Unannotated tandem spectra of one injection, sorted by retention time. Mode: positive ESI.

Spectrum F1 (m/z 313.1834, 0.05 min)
> 57.0695;21
> 71.0851;26
> 85.1007;24
> 91.0537;75
> 105.0693;14
> 159.0105;16
> 171.0104;10
> 185.0260;21
> 295.1693;13
> 313.1800;100

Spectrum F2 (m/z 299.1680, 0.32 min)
> 57.0695;21
> 71.0851;26
> 85.1007;26
> 91.0537;53
> 103.0749;15
> 105.0695;13
> 117.0907;11
> 159.0107;16
> 281.1538;19
> 299.1642;100

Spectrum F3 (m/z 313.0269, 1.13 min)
> 115.0748;1
> 163.0270;2
> 181.0375;1
> 207.0532;8
> 231.0524;3
> 233.0689;57
> 251.0795;55
> 274.0949;1
> 295.1302;2
> 313.0256;100

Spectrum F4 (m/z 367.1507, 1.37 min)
> 144.0803;19
> 188.0699;30
> 202.0856;22
> 229.0964;38
> 230.0805;100
> 247.1072;32
> 258.1117;18
> 332.1115;38
> 350.1214;19
> 367.1530;80

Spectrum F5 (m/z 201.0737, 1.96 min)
> 126.0117;1
> 126.0908;1
> 141.0480;1
> 159.0798;1
> 159.1167;1
> 173.0711;1
> 173.0950;1
> 177.0690;2
> 183.0806;1
> 201.0734;100

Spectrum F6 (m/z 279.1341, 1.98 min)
> 87.0436;4
> 116.0702;32
> 120.0804;30
> 132.0651;41
> 136.0753;35
> 155.0699;6
> 246.0440;7
> 261.0873;4
> 261.1230;11
> 279.1346;100

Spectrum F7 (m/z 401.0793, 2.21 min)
> 233.0692;2
> 251.0795;1
> 277.0951;6
> 321.1212;91
> 322.1245;10
> 401.0777;100

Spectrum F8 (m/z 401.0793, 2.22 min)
> 233.0694;2
> 251.0800;1
> 277.0955;7
> 321.1217;89
> 322.1249;11
> 401.0783;100

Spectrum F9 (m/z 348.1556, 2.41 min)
> 84.0803;39
> 96.0803;5
> 115.0748;1
> 229.1072;2
> 284.1386;15
> 302.1492;100
> 330.0996;2
> 330.1361;2
> 331.1271;1
> 348.1518;81

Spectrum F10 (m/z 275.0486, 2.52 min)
> 187.0963;1
> 257.1409;1
> 275.0478;100

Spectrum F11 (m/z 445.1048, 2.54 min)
> 233.0694;1
> 277.0951;2
> 321.1212;3
> 365.1473;62
> 366.1506;9
> 445.1038;100

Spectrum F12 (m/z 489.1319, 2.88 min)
> 233.0692;1
> 251.0798;1
> 259.0848;1
> 277.0951;2
> 303.1111;1
> 321.1214;1
> 365.1473;3
> 409.1735;37
> 410.1768;6
> 489.1299;100

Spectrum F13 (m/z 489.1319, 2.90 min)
> 233.0686;1
> 251.0792;1
> 277.0947;2
> 303.1104;1
> 321.1198;1
> 346.1336;1
> 365.1474;3
> 409.1733;35
> 410.1766;4
> 489.1297;100

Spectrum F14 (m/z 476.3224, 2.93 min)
> 69.8853;26
> 150.1274;82
> 176.0934;29
> 178.0300;26
> 194.8204;26
> 206.1788;30
> 336.7565;27
> 349.1533;100
> 349.1958;62
> 393.8588;27

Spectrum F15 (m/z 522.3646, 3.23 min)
> 135.1165;20
> 152.1430;100
> 342.6518;4

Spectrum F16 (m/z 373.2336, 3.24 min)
> 89.0593;100
> 101.0592;66
> 133.0857;51
> 355.1285;39

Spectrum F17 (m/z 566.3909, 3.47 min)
> 135.1163;23
> 136.1196;2
> 152.1428;100
> 153.1462;11

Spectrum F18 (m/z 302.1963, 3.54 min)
> 81.0693;6
> 85.0279;4
> 99.0434;4
> 99.0798;18
> 140.0702;7
> 184.1329;3
> 243.1215;10
> 266.1740;12
> 284.1390;3
> 302.2000;100

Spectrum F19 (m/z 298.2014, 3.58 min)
> 72.0805;4
> 74.0597;6
> 98.0961;5
> 115.0750;18
> 116.1066;26
> 183.1125;3
> 221.1170;3
> 224.1279;5
> 248.1642;2
> 298.2032;100

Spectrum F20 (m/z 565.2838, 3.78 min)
> 565.2813;100

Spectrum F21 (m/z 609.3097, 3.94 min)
> 609.3068;100

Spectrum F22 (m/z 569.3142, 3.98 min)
> 569.3121;100

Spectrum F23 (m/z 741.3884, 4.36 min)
> 741.3843;100

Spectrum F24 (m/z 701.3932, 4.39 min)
> 701.3901;100

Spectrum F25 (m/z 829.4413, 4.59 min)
> 65.9817;1
> 67.0156;1
> 78.9861;1
> 96.1271;1
> 120.9919;1
> 127.9181;1
> 718.7017;1
> 829.4377;100

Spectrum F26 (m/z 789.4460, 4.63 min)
> 789.4423;100
> 789.5667;4
> 789.6238;3

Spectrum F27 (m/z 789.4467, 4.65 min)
> 789.4420;100
> 789.6230;3

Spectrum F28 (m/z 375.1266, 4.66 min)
> 375.1262;100
> 375.1620;57

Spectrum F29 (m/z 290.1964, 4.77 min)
> 88.0752;99
> 106.0858;100
> 163.0749;40
> 181.0853;14
> 195.1012;26
> 229.1429;66
> 240.1589;17
> 258.1693;15
> 272.1852;31
> 290.1971;66

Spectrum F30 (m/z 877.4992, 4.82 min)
> 877.4948;100
> 877.6395;4
> 877.7076;4

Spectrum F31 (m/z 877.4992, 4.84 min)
> 184.1703;1
> 877.4941;100

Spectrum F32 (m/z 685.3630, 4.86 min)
> 685.3591;100

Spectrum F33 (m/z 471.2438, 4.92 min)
> 84.0802;44
> 114.1022;76
> 131.1285;70
> 156.0760;53
> 157.1082;100
> 295.0956;50
> 297.1117;73
> 315.1221;82
> 323.0926;50
> 341.1042;47

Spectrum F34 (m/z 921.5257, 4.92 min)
> 921.5202;100
> 921.6772;3
> 921.7494;4

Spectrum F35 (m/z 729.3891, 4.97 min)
> 729.3853;100
> 729.5460;3

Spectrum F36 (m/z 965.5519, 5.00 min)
> 965.5461;100
> 965.7117;5
> 965.7919;4

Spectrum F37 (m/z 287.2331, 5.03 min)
> 85.0263;11
> 162.0544;13
> 184.1692;76
> 193.1216;17
> 219.1487;15
> 228.1305;11
> 251.1748;17
> 255.1132;13
> 269.1295;10
> 269.1853;100

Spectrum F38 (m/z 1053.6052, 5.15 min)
> 1053.5984;100
> 1053.7891;5
> 1053.8772;5

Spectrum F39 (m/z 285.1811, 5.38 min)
> 284.0501;11
> 284.1106;2
> 285.0738;100
> 285.1010;12
> 285.1253;5
> 285.1613;6
> 285.2170;5

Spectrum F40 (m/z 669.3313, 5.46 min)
> 669.3186;100
> 669.4012;21

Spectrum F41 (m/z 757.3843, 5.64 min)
> 757.3762;100

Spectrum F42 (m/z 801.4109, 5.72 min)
> 801.4036;100

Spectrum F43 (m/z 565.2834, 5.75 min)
> 564.1957;6
> 565.2038;20
> 565.2792;100

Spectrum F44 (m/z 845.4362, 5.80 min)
> 845.4282;100
> 845.6201;3

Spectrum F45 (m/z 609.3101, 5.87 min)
> 608.2217;2
> 609.2302;15
> 609.3065;100

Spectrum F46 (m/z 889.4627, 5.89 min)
> 63.0666;61
> 185.0191;68
> 365.3946;61
> 401.3244;71
> 405.8347;63
> 446.8109;89
> 562.1498;100
> 645.5212;60
> 815.1048;65
> 880.5810;61

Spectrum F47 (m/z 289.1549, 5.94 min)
> 233.0832;4
> 266.0136;9
> 279.0224;6
> 289.1576;100

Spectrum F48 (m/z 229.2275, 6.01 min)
> 184.1692;100
> 229.2268;95

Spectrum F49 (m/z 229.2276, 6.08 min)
> 184.1691;100
> 229.2264;87

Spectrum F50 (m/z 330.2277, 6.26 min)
> 85.0279;4
> 109.1006;25
> 115.0748;6
> 127.1112;24
> 140.0704;3
> 145.0492;3
> 182.0628;3
> 266.1747;7
> 271.1532;9
> 330.2291;100

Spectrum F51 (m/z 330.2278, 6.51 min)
> 85.0278;4
> 109.1006;8
> 115.0748;18
> 127.1112;9
> 140.0700;7
> 145.0493;3
> 266.1742;19
> 271.1535;3
> 298.2006;3
> 330.2285;100

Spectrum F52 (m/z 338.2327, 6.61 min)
> 118.0857;78
> 306.1757;2
> 320.2220;3
> 338.2356;100

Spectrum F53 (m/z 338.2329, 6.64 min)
> 118.0857;71
> 306.1731;1
> 320.2206;2
> 338.2343;100

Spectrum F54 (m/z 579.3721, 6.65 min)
> 578.3556;11
> 579.3704;100
> 579.4824;3

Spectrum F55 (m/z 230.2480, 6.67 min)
> 212.2366;12
> 230.2472;100

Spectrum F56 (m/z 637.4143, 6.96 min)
> 637.4108;100
> 637.5003;3
> 637.5421;3

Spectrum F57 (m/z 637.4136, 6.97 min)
> 637.4106;100

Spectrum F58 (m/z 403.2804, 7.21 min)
> 115.0747;83
> 124.8773;38
> 136.9748;35
> 170.8705;33
> 201.1316;34
> 311.1742;40
> 340.0506;34
> 343.2002;100
> 371.1577;53
> 371.1936;69

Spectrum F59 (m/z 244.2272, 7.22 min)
> 104.0700;2
> 244.2261;100

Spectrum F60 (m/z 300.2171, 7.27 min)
> 57.9697;100

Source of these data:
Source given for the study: environmental samples
MS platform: LTQ Orbitrap Elite
Preparation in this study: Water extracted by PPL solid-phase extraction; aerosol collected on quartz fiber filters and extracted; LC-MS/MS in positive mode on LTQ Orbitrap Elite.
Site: Tijuana River
Method: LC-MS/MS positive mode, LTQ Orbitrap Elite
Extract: PPL solid-phase extraction
Setting: river water (Tijuana River)
Material: seawater or river water
Latitude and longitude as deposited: 32.55 N, 117.08 W
Data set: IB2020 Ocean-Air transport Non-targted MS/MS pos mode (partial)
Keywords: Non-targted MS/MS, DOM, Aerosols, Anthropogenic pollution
